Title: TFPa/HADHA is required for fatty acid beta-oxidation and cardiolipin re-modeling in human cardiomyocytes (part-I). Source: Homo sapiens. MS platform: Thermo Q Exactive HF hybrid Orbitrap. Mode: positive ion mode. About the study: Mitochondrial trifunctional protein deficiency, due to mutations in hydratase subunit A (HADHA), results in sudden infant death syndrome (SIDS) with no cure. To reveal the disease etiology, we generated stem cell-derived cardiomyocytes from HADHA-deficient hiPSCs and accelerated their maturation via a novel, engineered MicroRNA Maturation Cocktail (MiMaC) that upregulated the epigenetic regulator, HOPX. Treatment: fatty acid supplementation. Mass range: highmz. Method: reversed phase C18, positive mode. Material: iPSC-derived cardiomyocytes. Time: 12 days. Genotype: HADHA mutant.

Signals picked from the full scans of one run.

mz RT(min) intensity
1619.183 5.01 7.6e6
1472.068 5.01 2.7e6
1546.077 5.01 2.0e6
1464.099 5.01 1.3e6
1504.132 5.02 1.1e7
1452.102 5.02 1.3e6
1460.067 5.02 1.2e6
1559.122 5.02 1.1e6
1581.161 5.02 8.0e5
1673.157 5.02 9.9e5
1506.049 5.03 4.6e6
1478.118 5.03 2.8e6
1629.094 5.03 1.2e6
1486.092 5.04 1.1e6
1578.061 5.05 9.8e5
1546.066 5.05 8.0e5
1532.074 5.06 3.6e7
1655.111 5.06 5.0e6
1554.060 5.06 3.0e6
1600.156 5.06 2.9e6
1456.037 5.06 1.3e6
1574.144 5.08 7.4e6
1554.043 5.08 2.0e6
1499.119 5.08 1.3e6
1548.127 5.08 1.0e6
1596.175 5.08 8.8e5
1550.145 5.08 6.8e7
1512.138 5.08 6.8e6
1530.151 5.08 5.3e6
1482.054 5.08 4.5e6
1558.084 5.08 2.4e6
1572.081 5.08 1.3e6
1536.136 5.08 1.2e6
1514.067 5.09 4.8e6
1506.080 5.10 1.2e6
1500.107 5.11 4.6e6
1580.080 5.11 3.1e6
1604.087 5.11 1.7e6
1464.038 5.11 1.3e6
1538.139 5.11 1.0e6
1503.147 5.11 9.0e5
1496.043 5.11 8.2e5
1485.135 5.11 7.3e5
1622.128 5.12 1.2e6
1586.070 5.12 7.2e5
1598.131 5.12 2.1e6
1562.066 5.12 1.9e6
1576.164 5.13 1.6e7
1584.172 5.13 5.8e6
1628.103 5.13 3.6e6
1652.108 5.13 3.1e6
1209.783 5.13 2.6e6
1624.150 5.13 1.8e6
1235.798 5.13 1.6e6
1508.093 5.13 1.6e6
1540.098 5.13 1.5e6
1530.056 5.13 1.3e6
1626.174 5.13 1.1e6
1608.145 5.13 9.2e5
1490.052 5.13 8.6e5
1648.149 5.13 7.4e5
1556.075 5.16 2.3e6
1602.184 5.17 8.0e6
1621.198 5.17 4.7e6
1586.181 5.17 2.7e6
1625.157 5.17 1.3e6
1588.073 5.17 9.9e5
1516.069 5.17 9.8e5
1485.067 5.17 9.6e5
1578.182 5.18 1.2e7
1553.169 5.18 9.6e6
1560.175 5.18 8.8e6
1535.158 5.18 5.1e6
1528.160 5.18 2.1e6
1583.157 5.18 7.9e5
1582.176 5.18 7.0e5
1536.173 5.18 8.9e6
1510.157 5.18 6.3e6
1514.161 5.18 1.5e6
1484.135 5.19 1.4e6
1628.198 5.20 1.4e6
1562.185 5.21 6.6e6
1513.173 5.21 1.5e6
1587.187 5.21 1.4e6
1703.129 5.21 1.0e6
1729.144 5.21 9.6e5
1557.176 5.21 7.7e5
1261.814 5.22 2.8e6
1473.173 5.22 1.2e6
1654.217 5.22 1.2e6
1644.195 5.22 8.7e5
1588.203 5.23 5.7e6
1499.191 5.23 3.0e6
1778.152 5.23 9.3e5
1804.167 5.23 8.7e5
1523.191 5.23 7.4e5
1525.204 5.24 9.8e6
1489.167 5.24 1.1e6
1504.186 5.24 7.9e5
1449.170 5.24 7.2e5
1462.204 5.24 1.1e7
1580.188 5.24 5.3e6
1699.172 5.24 1.1e6
1646.203 5.24 1.1e6
1670.210 5.24 8.6e5
1455.125 5.25 3.0e7
1541.198 5.25 2.7e7
1620.192 5.25 2.4e7
1594.177 5.25 2.0e7
1604.198 5.25 1.7e7
1515.183 5.25 1.1e7
1613.099 5.25 1.1e7
1568.161 5.25 5.3e6
1639.115 5.25 3.8e6
1555.182 5.25 2.2e6
1492.084 5.25 1.6e6
1539.075 5.25 1.5e6
1493.113 5.25 1.4e6
1563.075 5.25 1.3e6
1482.079 5.25 9.8e5
1496.108 5.25 9.8e5
1631.218 5.25 7.8e5
1490.058 5.26 3.3e6
1466.061 5.26 2.3e6
1508.104 5.27 2.1e7
1471.032 5.27 1.1e6
1448.048 5.28 1.5e8
1534.120 5.28 5.9e7
1465.167 5.28 1.5e7
1529.171 5.28 6.0e6
1502.152 5.28 1.4e6
1558.110 5.28 1.3e6
1516.088 5.28 1.0e6
1448.261 5.28 8.0e5
1544.161 5.29 5.5e7
1518.144 5.29 2.3e7
1480.060 5.29 1.1e6
1458.089 5.31 1.2e8
1474.061 5.31 3.2e7
1564.093 5.31 1.3e7
1562.142 5.31 3.5e6
1478.158 5.31 3.0e6
1516.068 5.31 1.7e6
1680.140 5.31 1.5e6
1589.091 5.31 1.3e6
1493.068 5.31 1.3e6
1468.132 5.32 4.2e8
1574.132 5.32 1.3e7
1468.344 5.32 2.9e6
1549.117 5.32 1.1e6
1467.914 5.33 3.1e6
1650.161 5.33 8.8e5
1484.104 5.34 1.4e8
1570.177 5.34 2.8e7
1590.108 5.34 1.5e7
1560.135 5.34 5.9e6
1586.151 5.34 4.7e6
1526.110 5.34 3.3e6
1504.157 5.34 2.6e6
1543.087 5.34 2.4e6
1599.134 5.34 2.0e6
1506.075 5.34 1.7e6
1484.321 5.34 1.3e6
1706.152 5.34 7.5e5
1500.078 5.34 4.8e7
1615.115 5.34 3.3e6
1494.367 5.34 1.6e6
1494.147 5.35 2.6e8
1596.194 5.35 1.4e7
1530.176 5.35 2.6e6
1494.927 5.35 1.6e6
1516.131 5.35 1.2e6
1491.189 5.35 1.1e6
1533.098 5.35 9.6e5
1510.121 5.36 1.1e8
1625.159 5.36 2.1e6
1554.181 5.37 1.3e6
1522.397 5.38 2.8e6
1526.185 5.38 1.9e6
1900.456 5.40 1.6e6
1520.527 5.40 1.4e6
1915.433 5.40 1.0e6
1910.408 5.40 7.9e5
1491.111 5.40 7.5e5
1531.651 5.40 7.2e5
1520.164 5.40 9.9e8
1520.396 5.40 6.8e6
1519.933 5.40 5.8e6
1462.110 5.40 2.4e6
1542.150 5.40 2.4e6
1521.869 5.40 1.2e6
1505.136 5.40 1.1e6
1477.104 5.40 9.4e5
1520.734 5.40 7.4e5
1550.132 5.41 5.3e7
1929.918 5.41 1.7e6
1556.182 5.42 9.3e5
1490.077 5.42 7.3e5
1940.438 5.42 6.9e5
1943.931 5.44 1.4e6
1943.441 5.44 1.3e6
1546.178 5.45 2.3e8
1570.177 5.45 1.3e8
1580.105 5.45 1.3e7
1600.148 5.45 1.2e7
1528.130 5.45 1.2e7
1541.097 5.45 5.4e6
1544.167 5.45 3.5e6
1547.285 5.45 2.5e6
1502.112 5.45 2.2e6
1546.403 5.45 1.9e6
1488.127 5.45 1.3e6
1630.118 5.45 1.1e6
1968.447 5.45 1.1e6
1547.477 5.45 7.3e5
1596.192 5.45 1.8e8
1620.192 5.45 3.6e7
1576.147 5.45 2.8e7
1554.147 5.45 1.8e7
1537.139 5.45 1.5e7
1558.095 5.45 6.9e6
1646.207 5.45 5.1e6
1626.158 5.45 3.7e6
1597.304 5.45 2.0e6
1516.088 5.45 1.8e6
1519.088 5.45 1.6e6
1533.092 5.45 1.4e6
1596.430 5.45 1.3e6
1281.841 5.45 1.2e6
1606.123 5.45 1.2e6
1568.162 5.45 1.1e6
1608.116 5.45 1.0e6
1971.440 5.45 8.6e5
1618.166 5.46 7.3e5
1647.211 5.48 4.3e6
1600.197 5.48 3.8e6
1970.438 5.48 1.0e6
1572.192 5.49 2.4e8
1623.210 5.49 2.3e7
1604.166 5.49 4.6e6
1524.133 5.49 4.4e6
1550.180 5.49 3.3e6
1572.425 5.49 2.1e6
1519.209 5.49 2.1e6
1594.175 5.49 1.9e6
1628.173 5.49 1.5e6
1572.501 5.49 8.4e5
1558.192 5.49 7.4e5
1282.839 5.49 7.4e5
1971.938 5.49 7.3e5
1672.225 5.49 7.1e5
1580.184 5.50 1.5e7
1536.132 5.50 8.9e6
1556.157 5.50 7.7e6
1534.185 5.50 4.5e6
1584.108 5.50 4.4e6
1540.083 5.50 2.3e6
1567.109 5.50 8.9e5
1532.086 5.50 8.3e5
1583.201 5.50 2.9e6
1544.097 5.50 1.8e6
1508.168 5.50 1.4e6
1498.122 5.50 1.4e6
1518.085 5.54 1.1e6
1605.192 5.54 9.1e5
1513.134 5.55 5.7e6
1468.072 5.55 2.0e6
1504.136 5.56 2.2e7
1599.213 5.56 1.9e7
1508.084 5.56 6.0e6
1478.118 5.56 5.7e6
1444.073 5.56 3.1e6
1606.214 5.56 2.8e6
1560.202 5.56 2.6e6
1526.123 5.56 1.9e6
1626.236 5.56 7.7e5
1584.206 5.56 7.5e5
1436.066 5.57 1.1e7
1283.820 5.57 2.9e6
1305.802 5.57 9.5e5
1456.073 5.58 1.6e6
1530.147 5.59 6.8e6
1309.835 5.59 9.4e5
1550.144 5.59 8.6e5
1486.090 5.61 3.2e7
1555.150 5.61 1.5e7
1505.162 5.61 3.7e6
1544.096 5.61 2.4e6
1478.151 5.61 1.5e6
1536.100 5.61 1.6e8
1580.162 5.61 1.3e7
1558.091 5.61 8.6e6
1528.132 5.61 7.0e6
1506.081 5.61 4.9e6
1520.100 5.61 4.5e6
1494.084 5.61 3.7e6
1462.087 5.61 2.8e6
1584.111 5.61 2.8e6
1542.140 5.61 2.0e6
1536.324 5.61 1.5e6
1589.166 5.61 1.3e6
1437.141 5.61 1.2e6
1608.112 5.61 1.1e6
1931.368 5.61 1.0e6
1931.874 5.61 9.4e5
1533.090 5.61 8.8e5
1502.113 5.61 8.6e5
1482.088 5.61 8.0e5
1920.372 5.62 1.2e6
1920.878 5.64 1.2e6
1512.102 5.65 8.2e7
1562.114 5.65 1.6e7
1488.097 5.65 1.6e7
1534.091 5.65 2.7e6
1588.144 5.65 1.6e6
1497.104 5.65 1.2e6
1611.135 5.65 1.2e6
1685.157 5.65 1.1e6
1493.161 5.65 8.1e5
1335.851 5.66 1.1e6
1587.122 5.66 8.8e5
1506.175 5.67 1.3e6
1556.192 5.69 9.9e6
1464.173 5.69 6.4e6
1538.159 5.69 4.2e6
1285.812 5.69 3.2e6
1440.174 5.69 1.9e6
1518.194 5.69 1.8e6
1480.171 5.69 7.5e5
1263.830 5.70 2.7e7
1532.201 5.70 5.5e6
1606.214 5.70 4.0e6
1540.200 5.70 3.3e6
1245.819 5.70 2.7e6
1519.171 5.70 1.2e6
1634.245 5.70 9.1e5
1237.814 5.71 4.7e6
1587.220 5.71 1.5e6
1472.144 5.72 5.1e6
1624.226 5.72 4.9e6
1546.156 5.72 4.7e6
1526.161 5.72 2.4e6
1491.187 5.72 2.1e6
1568.204 5.72 1.2e6
1496.110 5.72 9.5e6
1467.192 5.72 1.9e6
1541.208 5.73 2.5e6
1470.091 5.73 1.5e6
1989.366 5.73 1.4e6
1504.110 5.74 3.9e7
1564.168 5.74 2.0e7
1558.215 5.74 1.2e7
1478.095 5.74 7.7e6
1522.132 5.74 4.4e6
1528.107 5.74 3.7e6
1539.156 5.74 2.9e6
1583.215 5.74 1.8e6
1520.198 5.74 9.4e5
1498.160 5.75 2.0e7
1512.135 5.75 1.6e6
1514.148 5.75 1.5e6
1542.108 5.75 9.1e5
1586.136 5.75 8.1e5
1492.206 5.76 9.5e6
1594.140 5.76 7.0e6
1516.204 5.76 1.9e6
1530.124 5.77 8.3e6
1590.184 5.77 5.4e6
1568.120 5.77 1.1e6
1684.174 5.78 1.0e6
1524.173 5.78 5.8e6
1584.230 5.78 4.3e6
1620.155 5.78 3.0e6
1650.240 5.78 1.3e6
1612.148 5.78 7.9e5
1556.139 5.79 3.3e6
1616.205 5.79 2.2e6
1549.170 5.79 1.6e6
1542.212 5.79 1.6e6
1676.259 5.79 7.0e5
1634.248 5.80 8.8e5
1574.191 5.81 1.5e6
1550.185 5.82 1.2e6
1342.927 5.84 1.3e6
1214.981 5.84 9.5e5
1475.161 5.85 8.1e5
1378.063 5.85 7.8e5
1544.115 5.86 1.5e6
1448.148 5.86 7.0e5
1426.061 5.87 9.7e5
1494.092 5.87 7.6e5
1404.079 5.88 1.5e7
1472.104 5.88 7.1e6
1496.105 5.88 4.2e6
1461.173 5.89 2.6e6
1650.239 5.89 1.9e6
1676.256 5.89 1.5e6
1608.193 5.89 1.4e6
1476.070 5.89 1.2e6
1597.257 5.89 9.5e5
